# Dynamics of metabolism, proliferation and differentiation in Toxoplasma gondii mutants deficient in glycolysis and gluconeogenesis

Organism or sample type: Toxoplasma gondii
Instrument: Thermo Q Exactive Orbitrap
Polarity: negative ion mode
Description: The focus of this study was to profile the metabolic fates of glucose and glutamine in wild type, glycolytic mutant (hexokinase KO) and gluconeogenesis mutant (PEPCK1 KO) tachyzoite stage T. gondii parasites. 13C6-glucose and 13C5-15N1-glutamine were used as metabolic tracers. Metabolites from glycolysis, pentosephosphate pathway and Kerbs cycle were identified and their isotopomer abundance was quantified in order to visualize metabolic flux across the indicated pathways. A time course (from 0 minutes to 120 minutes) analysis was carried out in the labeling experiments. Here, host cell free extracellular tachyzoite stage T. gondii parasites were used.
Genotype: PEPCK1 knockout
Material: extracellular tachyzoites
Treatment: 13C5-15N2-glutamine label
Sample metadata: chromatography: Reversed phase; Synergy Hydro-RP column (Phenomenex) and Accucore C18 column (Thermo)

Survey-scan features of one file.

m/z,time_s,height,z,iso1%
369.239,914,5.2e5,1,23
361.205,918,4.8e5,1,24
269.212,921,8.4e5,1,14
457.226,924,7.1e5,1,35
284.223,924,6.1e5,1,15
297.152,925,2.9e7,1,17
265.147,925,2.5e6,1,12
462.299,925,6.2e5,-,-
662.476,925,4.0e5,-,-
309.153,925,4.9e5,-,-
127.039,926,7.4e5,-,-
103.039,926,7.2e5,-,-
250.144,927,1.4e7,1,16
311.201,927,1.7e6,1,22
157.049,927,6.2e5,-,-
258.149,929,7.7e6,1,17
257.212,931,9.4e5,1,17
249.149,932,4.0e6,1,16
132.922,933,3.8e5,-,-
744.392,936,4.1e5,-,-
132.922,937,4.4e5,-,-
129.018,944,3.6e5,-,-
644.959,945,1.3e6,-,-
688.491,945,2.0e6,-,-
621.304,945,4.8e5,-,-
127.039,946,6.7e5,-,-
127.039,947,7.3e5,-,-
220.146,950,1.4e6,-,-
689.495,950,8.2e5,-,-
714.507,950,5.9e5,-,-
794.949,950,4.1e5,-,-
132.922,950,5.2e5,-,-
132.922,953,6.1e5,-,-
257.212,953,4.7e5,1,16
597.304,953,2.0e6,-,-
127.039,953,8.2e5,-,-
127.039,956,6.8e5,-,-
598.308,957,6.1e5,-,-
127.039,959,7.5e5,-,-
666.059,960,4.9e5,-,-
369.240,961,5.5e5,-,-
127.039,962,6.9e5,-,-
132.922,964,5.7e5,-,-
387.156,965,6.4e5,1,24
365.094,968,5.6e5,-,-
309.174,968,7.8e5,-,-
127.039,969,5.5e5,1,6
118.003,969,5.4e5,-,-
643.443,969,3.8e5,-,-
134.893,970,3.6e6,-,-
313.174,970,1.3e6,1,10
367.243,970,9.5e5,-,-
369.127,970,7.2e5,-,-
416.283,970,5.6e5,1,29
377.272,971,3.4e6,1,22
271.227,972,7.1e5,-,-
183.010,972,6.3e5,-,-
311.168,973,7.3e7,1,20
127.039,974,6.6e5,-,-
117.927,977,1.5e6,-,-
493.313,977,8.2e5,-,-
541.350,978,5.4e6,1,35
418.279,978,6.5e5,1,30
947.466,978,5.4e5,1,50
671.267,978,5.1e5,1,33
381.173,978,1.5e6,1,28
114.933,978,5.8e5,-,-
492.310,978,2.7e6,-,-
519.329,978,1.2e6,1,35
494.306,978,9.8e5,1,29
323.168,978,6.5e5,-,-
132.866,979,1.6e6,-,-
599.320,979,4.3e5,-,-
431.192,979,3.5e5,1,39
427.157,979,9.7e5,1,34
182.045,979,3.7e5,-,-
117.927,979,1.4e6,-,-
118.925,980,4.0e5,-,-
127.039,980,7.2e5,-,-
132.922,980,7.5e5,-,-
327.232,980,4.1e5,1,18
135.893,980,5.8e5,-,-
690.506,982,5.3e5,-,-
694.956,983,1.5e6,1,15
127.039,984,6.7e5,-,-
127.039,986,6.0e5,-,-
129.018,987,4.2e5,-,-
135.893,988,5.6e5,-,-
355.158,989,1.3e6,1,21
127.039,990,7.0e5,-,-
132.922,990,6.1e5,-,-
570.326,991,1.3e6,1,35
421.226,992,9.4e5,1,24
353.200,992,8.4e5,1,16
127.039,992,6.3e5,-,-
116.927,995,1.2e7,-,-
115.919,995,6.9e6,-,-
502.339,995,4.0e6,1,37
132.866,995,1.8e6,-,-
117.927,995,1.5e6,-,-
132.922,995,8.8e5,-,-
157.900,995,7.6e5,-,-
127.039,995,7.4e5,-,-
544.966,995,5.9e5,-,-
114.933,995,5.9e5,-,-
494.969,995,5.5e5,-,-
158.071,995,4.5e5,-,-
444.972,995,4.1e5,-,-
894.943,995,3.6e5,-,-
129.018,996,3.7e5,-,-
403.158,997,1.0e6,1,29
303.233,998,4.4e5,1,24
132.866,999,1.5e6,-,-
127.039,1000,5.1e5,-,-
271.227,1003,1.5e6,-,-
480.309,1003,4.3e5,-,-
429.173,1003,4.1e5,-,-
135.970,1004,5.5e6,1,2
134.893,1004,4.9e6,-,-
327.126,1004,3.6e6,1,18
136.890,1004,1.5e6,-,-
353.142,1004,1.5e6,1,20
183.933,1004,1.1e6,-,-
339.199,1004,9.9e5,-,-
645.407,1004,8.3e5,1,45
132.922,1004,6.9e5,-,-
126.904,1004,6.5e5,-,-
617.376,1004,6.0e5,1,46
694.447,1004,4.6e5,1,64
666.416,1004,4.1e5,1,48
118.923,1004,4.8e5,-,-
672.427,1004,4.1e5,1,42
695.353,1004,3.6e5,-,-
397.226,1005,5.1e5,-,-
144.922,1007,2.6e6,-,-
127.039,1008,6.4e5,-,-
705.381,1009,3.6e5,-,-
744.393,1009,4.3e5,1,66
668.415,1009,5.0e5,-,-
118.003,1010,5.7e5,-,-
134.893,1013,1.6e6,-,-
127.039,1013,6.4e5,-,-
367.264,1013,3.6e5,-,-
325.184,1015,1.5e7,1,19
702.507,1015,9.4e6,1,41
716.523,1015,4.1e6,1,45
728.523,1015,2.3e6,-,-
742.539,1015,1.6e6,-,-
730.538,1015,1.1e6,1,42
127.039,1015,7.2e5,-,-
721.502,1015,4.9e5,-,-
744.551,1015,3.7e5,-,-
756.554,1015,3.7e5,-,-
743.542,1017,7.3e5,-,-
844.946,1017,7.1e5,-,-
594.963,1017,5.1e5,-,-
129.018,1017,3.8e5,-,-
744.953,1020,1.3e6,1,17
293.179,1020,1.1e6,1,15
729.526,1020,1.0e6,-,-
832.606,1020,4.8e5,1,46
857.674,1020,4.2e5,-,-
599.320,1021,6.1e5,1,32
379.268,1021,1.3e7,1,22
418.279,1021,1.2e6,-,-
369.239,1021,1.1e6,1,18
760.466,1021,4.3e5,-,-
770.494,1022,8.4e5,1,41
784.510,1022,3.7e5,-,-
597.304,1022,9.0e5,1,33
127.039,1023,9.2e5,-,-
655.436,1023,9.0e5,1,55
171.101,1023,5.2e5,-,-
173.117,1023,3.9e5,-,-
629.383,1024,7.1e5,1,49
185.081,1024,1.7e6,-,-
173.081,1024,1.6e6,1,8
159.065,1024,9.3e5,-,-
157.049,1024,8.2e5,1,7
143.034,1024,3.9e5,-,-
169.086,1025,8.0e5,-,-
129.018,1025,5.1e5,-,-
183.065,1025,4.5e5,-,-
113.059,1025,3.8e5,-,-
127.075,1025,3.8e5,-,-
171.026,1025,3.8e5,-,-
102.955,1026,6.6e5,-,-
127.039,1026,8.6e5,-,-
379.156,1026,1.5e6,-,-
520.910,1026,7.8e5,1,13
447.143,1026,6.6e5,-,-
442.893,1026,6.2e5,1,9
588.897,1026,5.4e5,-,-
170.943,1026,3.5e5,-,-
248.960,1027,2.9e6,1,5
384.935,1027,1.7e6,1,8
452.922,1027,1.2e6,-,-
306.919,1027,1.1e6,-,-
393.171,1027,6.3e5,1,27
510.881,1027,5.0e5,-,-
112.984,1028,1.1e7,1,2
238.931,1028,9.4e5,-,-
374.906,1028,7.7e5,-,-
316.947,1028,2.7e6,1,7
447.256,1028,4.2e5,-,-
515.130,1028,3.9e5,-,-
287.971,1028,3.6e5,-,-
578.869,1028,3.7e5,-,-
127.039,1029,8.3e5,-,-
711.219,1029,4.1e5,1,29
171.065,1030,2.0e6,-,-
127.039,1031,8.4e5,-,-
246.926,1031,3.8e5,-,-
127.039,1033,8.9e5,-,-
640.382,1034,8.3e5,1,52
627.405,1034,5.4e6,1,49
695.392,1034,6.1e5,1,48
666.416,1034,4.6e5,1,49
617.376,1035,1.1e6,1,52
155.873,1038,1.0e7,-,-
157.871,1038,7.7e6,-,-
178.879,1038,4.0e6,1,2
159.868,1038,1.5e6,-,-
135.970,1038,1.1e6,-,-
148.948,1042,5.8e5,-,-
255.822,1042,4.7e5,-,-
160.841,1042,9.5e6,-,-
197.807,1042,1.1e6,-,-
185.844,1042,8.5e5,-,-
195.810,1042,8.4e5,-,-
199.804,1042,5.4e5,-,-
257.819,1042,4.1e5,-,-
162.838,1043,8.8e6,1,3
223.798,1043,7.9e5,-,-
221.800,1043,6.0e5,-,-
158.845,1043,5.5e5,-,-
225.795,1043,4.6e5,-,-
183.847,1043,1.3e6,-,-
187.860,1043,6.9e5,-,-
205.839,1043,6.1e5,-,-
231.931,1043,6.0e5,-,-
189.930,1044,5.7e5,-,-
134.864,1044,8.1e6,-,-
158.977,1044,2.3e6,-,-
207.836,1044,6.4e5,-,-
189.857,1044,4.9e5,-,-
160.975,1044,3.7e5,-,-
192.928,1045,6.7e5,-,-
146.960,1045,7.6e5,-,-
226.965,1046,4.6e5,-,-
145.940,1046,3.7e5,-,-
174.828,1047,2.2e6,-,-
166.923,1047,9.0e5,-,-
193.838,1047,8.3e5,-,-
191.841,1047,6.7e5,-,-
172.829,1048,6.3e6,-,-
176.825,1048,6.4e5,-,-
171.833,1048,4.7e5,-,-
172.867,1048,1.1e6,-,-
164.926,1048,2.9e6,-,-
146.960,1048,9.8e5,-,-
288.936,1048,8.9e5,-,-
322.886,1048,6.1e5,-,-
170.832,1049,8.4e6,-,-
168.835,1049,5.5e6,-,-
154.973,1049,1.5e6,-,-
310.857,1049,9.5e5,-,-
128.877,1049,8.8e5,-,-
388.874,1049,7.9e5,-,-
138.868,1049,3.8e5,-,-
450.844,1050,4.4e5,-,-
170.870,1051,1.6e6,-,-
180.861,1051,9.8e5,-,-
173.830,1051,4.6e5,-,-
215.868,1051,4.6e5,-,-
178.948,1051,4.0e5,-,-
174.955,1051,1.7e7,1,3
190.927,1051,4.6e6,-,-
180.972,1051,3.7e6,-,-
304.914,1051,2.5e6,1,6
136.871,1051,1.4e6,-,-
152.977,1051,1.4e6,-,-
178.864,1051,8.3e5,-,-
182.896,1051,5.6e5,-,-
294.885,1051,4.8e5,-,-
143.070,1051,4.7e5,-,-
434.871,1051,4.5e5,-,-
182.858,1051,3.6e5,-,-
242.943,1052,2.1e6,-,-
134.874,1052,1.1e6,-,-
372.901,1052,9.4e5,1,7
456.861,1052,3.6e5,-,-
126.880,1052,1.3e6,-,-
230.955,1052,1.1e6,-,-
146.960,1052,1.1e6,-,-
440.889,1052,4.3e5,-,-
320.886,1053,2.3e6,-,-
310.931,1055,7.2e5,-,-
378.845,1055,3.7e5,-,-
136.908,1056,7.1e5,-,-
232.914,1059,4.5e5,-,-
322.129,1059,1.1e6,-,-
127.039,1059,7.6e5,-,-
138.859,1059,3.8e5,-,-
146.937,1060,2.5e6,-,-
132.867,1061,7.5e6,-,-
127.039,1072,6.4e5,-,-
256.955,1073,5.5e5,-,-
127.039,1073,6.5e5,-,-
336.858,1073,5.1e5,-,-
123.945,1073,4.0e5,-,-
178.977,1074,1.3e6,-,-
136.862,1074,2.7e6,-,-
307.856,1078,3.7e5,-,-
206.972,1080,1.1e6,1,5
127.039,1080,6.5e5,-,-
127.039,1083,5.3e5,-,-
126.880,1086,6.1e5,-,-
226.917,1087,6.4e5,-,-
186.855,1097,3.7e5,-,-
196.884,1097,1.0e6,-,-
164.946,1097,6.1e5,-,-
264.872,1097,4.5e5,-,-
126.880,1098,5.0e5,-,-
241.882,1100,3.6e5,-,-
248.899,1101,4.5e5,-,-
216.909,1102,4.5e5,-,-
197.807,1103,1.3e6,-,-
195.810,1103,1.1e6,-,-
127.039,1105,4.4e5,-,-
199.804,1109,6.0e5,-,-
127.039,1116,4.5e5,-,-
127.039,1136,4.2e5,-,-
127.039,1167,3.5e5,-,-
127.039,1186,3.5e5,-,-
127.039,1191,3.6e5,-,-
